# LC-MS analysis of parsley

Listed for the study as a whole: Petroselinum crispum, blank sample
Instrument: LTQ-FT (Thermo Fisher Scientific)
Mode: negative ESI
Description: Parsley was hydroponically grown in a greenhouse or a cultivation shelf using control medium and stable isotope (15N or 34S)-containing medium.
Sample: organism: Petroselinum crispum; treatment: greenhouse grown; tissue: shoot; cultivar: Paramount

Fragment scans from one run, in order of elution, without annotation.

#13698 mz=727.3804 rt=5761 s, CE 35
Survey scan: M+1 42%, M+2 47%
strong (>30%): 453.1691 643.0064 663.3095 667.6715 680.3183 681.2579 682.9210 699.6883 706.9172 708.7358 709.5383
medium (5-30%): 279.3477 369.2007 469.5288 594.6199 678.5679 691.6605 711.7156

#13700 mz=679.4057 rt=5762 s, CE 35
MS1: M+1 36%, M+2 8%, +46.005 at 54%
strong (>30%): 211.2557 249.1667 429.3779 447.2280 635.1407
medium (5-30%): 235.1189 252.9615 401.4461 415.5076 443.5195 485.0313 597.6855 605.1839 619.6965 633.2040 643.7064 660.8159 661.7170

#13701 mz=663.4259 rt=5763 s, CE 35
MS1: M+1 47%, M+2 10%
strong (>30%): 559.2239 617.3124
medium (5-30%): 483.3038 523.1068 541.2256 599.3939 605.4006 645.1111 645.8344
weak (<5%): 343.0097 445.4656 447.4646 491.2031 542.0513 577.2169 623.1296 643.1817 647.1231

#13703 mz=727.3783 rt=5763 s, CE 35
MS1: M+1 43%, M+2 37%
strong (>30%): 279.2664 457.2996 472.6932 596.4393 643.0983 663.0657 664.5732 680.2382 681.3329 691.2304 708.8500
medium (5-30%): 382.9776 465.0421 471.2930 525.5690 626.7255 654.9205 709.6260

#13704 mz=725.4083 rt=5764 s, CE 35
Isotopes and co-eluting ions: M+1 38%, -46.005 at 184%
strong (>30%): 679.2885 705.0754
medium (5-30%): 301.2994 404.8111 446.7737 477.2978 481.2307 507.5561 564.2159 605.0982 647.4089 662.5406 665.4622 681.2911 689.4963 706.7298 707.5627 708.1996

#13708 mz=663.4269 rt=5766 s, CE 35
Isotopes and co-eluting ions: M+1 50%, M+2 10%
strong (>30%): 617.1758
medium (5-30%): 483.2647 501.3018 523.4099 541.2400 558.7200 559.4375 598.9040 599.5133 601.5247 603.4257 604.6318 605.5663 618.9027 627.4511 643.1441 645.0218 645.6868

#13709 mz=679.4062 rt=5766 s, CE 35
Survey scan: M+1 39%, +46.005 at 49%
strong (>30%): 211.1667 249.2497 429.3598 447.1359 635.0473
medium (5-30%): 253.1070 277.2361 279.0944 415.4020 451.3245 461.3322 481.0546 485.1380 614.9148 633.0718 659.5184 660.8099 661.6712

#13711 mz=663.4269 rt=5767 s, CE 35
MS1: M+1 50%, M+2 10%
strong (>30%): 542.2066 560.0699 618.2418 645.5169
medium (5-30%): 484.4188 501.2941 524.4115 580.5718 600.4095 601.3425 602.7096 604.5638 605.4407 619.8229 627.4041 643.9722 646.5892 648.8618

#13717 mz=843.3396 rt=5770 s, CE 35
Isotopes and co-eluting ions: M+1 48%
strong (>30%): 443.3121 487.2642 667.3417
medium (5-30%): 292.2366 310.8819 341.1432 351.2619 353.2060 473.0864 587.5060 611.3439 635.4951 649.6751 653.3762 782.5531 798.8162 799.5148 825.3743

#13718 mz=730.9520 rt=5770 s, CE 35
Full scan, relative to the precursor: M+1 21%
strong (>30%): 281.0762 331.2223 380.9095 431.0872 531.0936 619.6872 657.5583 684.2183 687.4480 695.5107 712.4487 713.3259
medium (5-30%): 218.9899 369.1437 456.2262 468.8132 637.4743 702.9683

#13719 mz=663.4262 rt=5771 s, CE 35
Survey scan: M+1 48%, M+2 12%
strong (>30%): 618.2346 645.6530 646.5936
medium (5-30%): 490.1287 519.9825 542.2985 560.3630 566.6811 576.2466 590.8201 600.1121 601.4492 602.6263 605.3996 606.7417 620.0313 628.2780 649.2974

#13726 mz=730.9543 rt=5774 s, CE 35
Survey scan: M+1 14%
strong (>30%): 218.9804 281.0154 331.1047 381.0194 480.9946 626.2560 693.8835 712.7595 713.5060
medium (5-30%): 268.9305 275.0474 282.1055 431.1519 463.3171 467.9523 531.2039 686.8611 714.7390

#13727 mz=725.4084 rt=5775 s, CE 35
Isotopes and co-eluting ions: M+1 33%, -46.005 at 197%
strong (>30%): 679.0317
medium (5-30%): 429.3035 444.8051 447.0129 467.5385 469.1376 475.2878 476.8652 533.4116 593.8948 661.6160 667.7820 681.0895 685.1470 705.0410 706.5404 707.5021 708.3215

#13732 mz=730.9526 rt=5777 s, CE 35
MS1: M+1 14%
strong (>30%): 269.2149 281.1034 331.0305 437.1352 646.7515 712.2426
medium (5-30%): 219.0177 358.0482 419.1904 469.2123 470.7328 479.3683 483.2955 531.2549 580.9813 669.3721 686.5760 687.6298

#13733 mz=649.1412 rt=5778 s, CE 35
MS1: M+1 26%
strong (>30%): 605.3926
medium (5-30%): 563.4250 587.1906 588.9249 603.4382 630.7645 631.7352
weak (<5%): 279.1997 318.1490 365.2462 397.3483 447.1205 462.4258 488.5899 546.5240 587.9003 591.5593 604.2285

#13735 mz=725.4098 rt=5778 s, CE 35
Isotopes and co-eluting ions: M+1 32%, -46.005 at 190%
strong (>30%): 679.1628 705.0079 706.8288 707.5677
medium (5-30%): 211.2654 401.3858 459.1405 464.2410 471.2731 491.2584 579.5745 622.7465 630.7108 641.5193 643.1866 680.9715 689.6341 708.4772

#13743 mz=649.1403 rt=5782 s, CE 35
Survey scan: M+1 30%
strong (>30%): 605.1962
medium (5-30%): 581.4715 587.5076 603.4933 629.1247 630.6325 631.6700
weak (<5%): 355.3607 364.0523 387.2794 423.0213 550.7499 559.2638 563.6073 586.5638 594.2501 607.3248 613.6469

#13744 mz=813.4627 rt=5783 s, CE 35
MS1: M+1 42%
strong (>30%): 277.1194 442.8170 471.4695 625.5143 735.2321 792.9697 793.8763
medium (5-30%): 293.1094 393.3375 474.9988 533.4891 746.9605 748.5494 753.4377 766.4721 769.4959 783.8680 795.6691

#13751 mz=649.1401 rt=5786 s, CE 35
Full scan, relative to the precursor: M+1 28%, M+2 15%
strong (>30%): 605.2446 631.5301
medium (5-30%): 508.4272 509.0818 586.3256 587.6952 602.3674 603.0624 606.0473 630.6022
weak (<5%): 223.0862 241.1981 299.1321 313.2102 545.5811 574.3480 590.1718 594.4847

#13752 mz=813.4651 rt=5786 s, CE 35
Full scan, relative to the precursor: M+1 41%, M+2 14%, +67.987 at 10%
strong (>30%): 766.6675 769.7204 793.1223 794.7275
medium (5-30%): 294.7028 361.1187 375.1815 494.2809 512.9025 539.1364 549.3882 693.5206 735.6029 744.6840 777.3145 780.5947 795.7563 806.1013

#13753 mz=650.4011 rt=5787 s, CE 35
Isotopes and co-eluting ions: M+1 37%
strong (>30%): 215.1395 255.2497 452.4174 605.7294 606.4039
medium (5-30%): 329.4044 394.3652 412.2460 434.4626 502.6761 561.3200 587.9142 591.6176 604.2269 613.2208 631.7523 632.4858
weak (<5%): 588.9389

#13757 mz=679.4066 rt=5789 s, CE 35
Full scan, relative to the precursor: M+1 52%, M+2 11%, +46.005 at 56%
strong (>30%): 211.1359 249.2494 277.2420 447.2335 635.1263 661.4992
medium (5-30%): 278.9976 401.1602 419.2790 429.1448 485.0244 559.4307 615.1307 617.7481 619.5934 633.0623 643.3161 660.4465

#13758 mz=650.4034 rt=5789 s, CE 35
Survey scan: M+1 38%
strong (>30%): 215.2137 255.2817 452.3971 606.2602 631.6938 632.5862
medium (5-30%): 394.1528 412.2773 589.5430 591.5798 592.7844 604.3790 612.3894 613.7339 630.7484 633.2922
weak (<5%): 253.1784 480.6696

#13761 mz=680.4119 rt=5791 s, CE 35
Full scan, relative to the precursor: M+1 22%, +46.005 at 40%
strong (>30%): 211.1307 249.1668 277.1899 616.4053 636.0684 661.5121
medium (5-30%): 212.2654 250.3002 402.3990 429.2256 430.4453 447.1771 448.2331 540.3535 601.4055 633.7961 634.6034 662.6957

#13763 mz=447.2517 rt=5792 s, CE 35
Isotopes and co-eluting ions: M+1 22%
strong (>30%): 279.2342

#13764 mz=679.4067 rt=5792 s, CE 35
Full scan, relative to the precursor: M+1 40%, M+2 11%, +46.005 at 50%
strong (>30%): 211.2294 249.2626 277.2963 447.0599 632.7261 635.1500 661.0277
medium (5-30%): 279.1893 401.1499 419.0405 429.2825 485.1042 513.0338 539.1730 605.4940 633.5828 635.8001 661.7053

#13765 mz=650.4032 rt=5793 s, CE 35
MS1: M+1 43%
strong (>30%): 215.1007 255.2935 452.2454 606.3163
medium (5-30%): 587.4953 591.4674 603.5498 604.4794 605.5449 631.7116 632.6808
weak (<5%): 351.2103 430.9965 506.3921 588.7073 590.4807 613.6859 621.3441

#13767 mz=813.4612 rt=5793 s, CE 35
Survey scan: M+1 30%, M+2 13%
strong (>30%): 769.7183 792.9652
medium (5-30%): 331.1333 341.4048 392.9882 443.0314 455.2169 483.1471 610.3156 611.4898 653.5458 745.5953 752.8454 777.4758 780.1896 793.9865 795.0139 795.6899

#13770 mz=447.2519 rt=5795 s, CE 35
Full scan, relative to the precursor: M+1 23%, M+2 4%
strong (>30%): 279.2379

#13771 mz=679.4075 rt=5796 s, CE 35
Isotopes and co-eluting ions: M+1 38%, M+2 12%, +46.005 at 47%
strong (>30%): 211.2259 277.1921 635.1415 661.5410
medium (5-30%): 249.3131 279.2416 401.2510 415.2332 419.2084 429.3085 447.2529 513.0704 557.3558 605.3460 614.9870 616.4584 633.0947 660.5838

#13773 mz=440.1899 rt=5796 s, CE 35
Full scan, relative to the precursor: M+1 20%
strong (>30%): 422.1845
medium (5-30%): 219.0387 272.1315 298.2510 412.3002
weak (<5%): 206.1084 220.1369 286.0722 377.4467 394.3291 395.4859 396.4099 420.4016

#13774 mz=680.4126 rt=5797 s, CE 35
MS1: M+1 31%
strong (>30%): 277.2044 278.3194 661.6841 662.5740
medium (5-30%): 212.2719 249.2745 250.2326 381.0280 401.3177 429.3162 448.3375 481.0626 606.8206 616.4865 621.5130 634.4072 635.6500 636.3709

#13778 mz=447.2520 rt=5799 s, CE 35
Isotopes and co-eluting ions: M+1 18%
strong (>30%): 279.2644

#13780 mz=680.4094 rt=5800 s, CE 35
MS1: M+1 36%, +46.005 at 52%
strong (>30%): 277.2813 278.2964 402.1892 633.9251 636.2252 661.3748 662.5520
medium (5-30%): 211.1480 381.0490 401.2139 419.1506 420.2680 447.1989 540.5193 617.7395 621.7344 634.5878 635.4371

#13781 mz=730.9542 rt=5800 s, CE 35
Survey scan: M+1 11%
strong (>30%): 269.1633 281.0465 331.0716 381.1425 431.1865 481.2527 519.1729 531.1793 712.3698 713.4639
medium (5-30%): 277.2695 419.2780 426.2725 507.1071 533.4309 711.1490 714.5693 715.4751

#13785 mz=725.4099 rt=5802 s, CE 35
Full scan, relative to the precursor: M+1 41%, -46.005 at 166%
strong (>30%): 679.1574
medium (5-30%): 277.1912 680.7607 704.9824 706.3459 707.4763
weak (<5%): 401.3078 419.1027 513.2222 521.4916 686.3124

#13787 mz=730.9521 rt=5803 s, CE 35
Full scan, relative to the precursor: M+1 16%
strong (>30%): 269.2702 281.1406 331.1165 381.1083 419.1810 431.1824 446.8931 481.0012 531.1743 545.1384 550.6011 557.3349 663.0665 668.4063 685.4675 691.7198 712.4500 713.4700

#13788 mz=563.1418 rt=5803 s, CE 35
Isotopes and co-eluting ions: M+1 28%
strong (>30%): 269.1425
medium (5-30%): 431.2252
weak (<5%): 311.1002 413.1003 443.2512 503.4988 519.4719 545.5460

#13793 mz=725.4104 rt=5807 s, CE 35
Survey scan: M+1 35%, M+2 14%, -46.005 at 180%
strong (>30%): 679.1431
medium (5-30%): 277.3157 707.5489
weak (<5%): 296.9710 301.0704 401.3020 437.4498 471.2048 513.1133 661.1893 681.1755 688.3336 695.0543 704.9655 706.7462

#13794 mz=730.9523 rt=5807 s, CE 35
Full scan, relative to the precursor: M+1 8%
strong (>30%): 280.8833 381.0505 477.4801 531.0753 556.9863 657.1854 700.2352 712.6758 713.6032
medium (5-30%): 269.2769 331.0735 336.1880 430.9911 448.4916 470.2513 482.5446 670.7352 672.4893

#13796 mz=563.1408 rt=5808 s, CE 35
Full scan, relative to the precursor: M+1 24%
strong (>30%): 269.1599
medium (5-30%): 431.2097
weak (<5%): 310.9806 443.2278 519.6110 544.5942 545.4649

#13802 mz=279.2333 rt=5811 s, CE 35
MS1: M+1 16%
strong (>30%): 261.2954
medium (5-30%): 183.0193 235.2347 237.1920 243.2300 259.2169
weak (<5%): 149.0463 165.1992 177.1884 180.1651 207.1488 232.9390 251.0261 261.9944 263.1933

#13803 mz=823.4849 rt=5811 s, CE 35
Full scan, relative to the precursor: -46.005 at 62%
strong (>30%): 434.2031 451.5451 495.2544 509.5008 565.1430 569.2103 588.3790 669.9982 761.0823 762.2625 763.7112 779.5764 784.9103 786.7549 788.4489 802.9136 804.4495 805.3461

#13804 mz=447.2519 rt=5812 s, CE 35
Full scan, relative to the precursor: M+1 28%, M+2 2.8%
strong (>30%): 280.2755
medium (5-30%): 279.2385
weak (<5%): 430.4225

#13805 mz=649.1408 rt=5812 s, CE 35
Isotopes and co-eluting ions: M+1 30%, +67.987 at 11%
strong (>30%): 605.2287
medium (5-30%): 545.7626 587.4395 589.1497 590.1821 603.0273 604.1663 631.2746 631.9066
weak (<5%): 501.3216 528.7939 561.5046 581.8331 586.3167 591.7418 595.6492 599.1898 628.8323

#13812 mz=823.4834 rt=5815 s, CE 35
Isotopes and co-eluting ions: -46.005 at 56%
strong (>30%): 763.2988 767.3909 777.2949 787.6465
medium (5-30%): 317.0261 493.3071 579.3979 607.3128 612.8238 636.2606 693.1690 694.8996 754.9070 757.6802 779.4905 788.4959 804.9821 806.3864

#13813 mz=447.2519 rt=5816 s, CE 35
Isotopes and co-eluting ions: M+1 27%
strong (>30%): 280.2784
medium (5-30%): 279.2921
weak (<5%): 431.2171

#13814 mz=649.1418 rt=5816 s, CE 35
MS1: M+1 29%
strong (>30%): 605.2117
medium (5-30%): 585.8619 587.7148 603.8068 630.6961 631.6004
weak (<5%): 395.3260 421.7556 485.0327 549.6100 589.2317 591.6951 593.5106 594.5928 595.6198 619.3845 621.7091 628.9872

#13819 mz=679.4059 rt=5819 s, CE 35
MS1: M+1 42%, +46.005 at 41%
strong (>30%): 277.3492 635.1002
medium (5-30%): 211.2597 249.1432 279.2661 401.1370 419.2202 429.2003 447.3745 513.1269 619.2773 660.6146 661.5911
weak (<5%): 234.9214 253.2073 415.4604 605.3565 632.8918

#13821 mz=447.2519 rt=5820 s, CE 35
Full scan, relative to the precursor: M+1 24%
strong (>30%): 279.3161
medium (5-30%): 430.4633 431.3786
weak (<5%): 185.1561 421.1833 429.3567 433.4419

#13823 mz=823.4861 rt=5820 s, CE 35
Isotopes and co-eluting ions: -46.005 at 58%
strong (>30%): 475.2720 745.8925 777.0171 779.2061 787.4525 805.7706
medium (5-30%): 466.8549 537.3002 551.3231 567.3672 707.7361 718.7980 721.1963 739.2031 744.8202 760.9470 788.2669 808.0894

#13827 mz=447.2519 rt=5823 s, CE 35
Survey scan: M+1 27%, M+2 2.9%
strong (>30%): 279.2724

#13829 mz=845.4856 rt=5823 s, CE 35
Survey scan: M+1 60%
strong (>30%): 699.4285
medium (5-30%): 553.3998 681.5374 781.0078
weak (<5%): 535.4394

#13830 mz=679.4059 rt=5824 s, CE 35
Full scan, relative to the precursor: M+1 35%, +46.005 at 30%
strong (>30%): 211.2401 278.3461 401.3123 419.2362 617.4689 636.1065 661.6551
medium (5-30%): 235.1155 402.3092 443.3713 448.2336 514.1309 575.8752 606.4538 621.7126 633.7706 634.5605 662.5699

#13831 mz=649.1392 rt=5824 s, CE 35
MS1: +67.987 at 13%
strong (>30%): 605.1599
medium (5-30%): 473.4205 484.3185 486.4116 587.7518 593.5380 603.6176 606.0200 630.8112 631.7793
weak (<5%): 335.2762 558.5449 561.5416 573.3688 586.6473 589.3356 613.1211 626.3140

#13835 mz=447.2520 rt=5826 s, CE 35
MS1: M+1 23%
strong (>30%): 279.2758

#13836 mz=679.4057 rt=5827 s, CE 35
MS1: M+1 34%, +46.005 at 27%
strong (>30%): 277.2602 635.2731
medium (5-30%): 211.1444 234.9221 249.1713 253.1540 401.2678 419.1869 429.3455 447.1800 513.0263 567.5098 617.5264 619.5879 632.7803 634.6265 660.5483 661.4949

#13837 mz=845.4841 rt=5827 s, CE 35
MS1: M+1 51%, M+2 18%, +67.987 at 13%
strong (>30%): 699.5556
medium (5-30%): 553.5777 780.8985
weak (<5%): 535.4615 681.4345 698.9251

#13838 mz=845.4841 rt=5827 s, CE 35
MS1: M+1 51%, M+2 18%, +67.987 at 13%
strong (>30%): 700.5044
medium (5-30%): 554.5335 699.5781
weak (<5%): 536.4912 553.4938 681.4729 682.5395 781.8132

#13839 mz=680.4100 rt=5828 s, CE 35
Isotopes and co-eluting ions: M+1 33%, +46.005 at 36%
strong (>30%): 277.2977 278.2101 514.1531 636.1367 661.7462
medium (5-30%): 381.1092 401.4249 419.2876 481.4205 509.6584 512.9426 606.4528 617.6730 619.4503 620.6965 635.3594 661.1443 662.6924
